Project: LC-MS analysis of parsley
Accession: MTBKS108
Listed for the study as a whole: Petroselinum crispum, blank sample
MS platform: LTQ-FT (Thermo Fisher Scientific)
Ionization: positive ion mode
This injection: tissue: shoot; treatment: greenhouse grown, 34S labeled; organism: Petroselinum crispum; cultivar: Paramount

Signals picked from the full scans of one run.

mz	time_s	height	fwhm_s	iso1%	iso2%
581.5909	1240	3.2e4	10	-	-
526.2019	1240	3.2e4	12	-	-
650.0103	1240	2.9e4	13	-	-
621.1869	1240	2.5e4	8	-	-
613.8989	1240	2.5e4	16	-	-
386.1476	1240	2.3e4	8	-	-
480.4480	1240	2.3e4	15	-	-
418.1702	1244	2.2e4	14	23	-
360.1496	1248	2.8e4	39	-	-
386.1076	1256	1.1e5	19	15	-
222.0607	1256	4.9e4	15	8	-
210.0602	1256	4.0e4	17	-	-
210.0606	1258	6.0e4	17	6	-
374.1077	1260	5.2e4	19	15	-
183.0859	1271	2.4e4	46	11	-
314.1442	1273	5.6e4	19	11	-
478.1911	1273	5.0e4	19	25	-
332.1336	1300	9.2e4	19	15	-
420.1858	1308	2.2e4	23	15	-
256.1389	1310	2.4e4	23	13	-
183.0862	1323	2.2e4	77	12	-
226.1280	1361	2.8e4	8	12	-
183.0858	1363	2.4e4	61	-	-
226.1283	1367	3.6e4	27	9	-
183.0861	1386	2.2e4	55	9	-
307.0786	1392	3.1e4	34	-	-
411.2332	1467	2.4e4	13	20	-
581.6050	1467	2.4e4	13	-	-
526.2164	1467	2.4e4	15	-	-
384.2224	1471	5.0e4	15	20	-
368.1546	1471	4.3e4	19	12	-
581.5740	1471	2.3e4	17	-	-
526.1902	1471	2.2e4	19	-	-
464.1755	1471	2.1e4	10	-	-
474.2173	1473	2.3e4	21	-	-
526.1817	1475	2.4e4	17	-	-
649.9910	1475	2.3e4	12	-	-
132.1015	1475	2.2e4	12	-	-
581.5878	1477	2.9e4	12	-	-
526.2004	1477	2.9e4	16	-	-
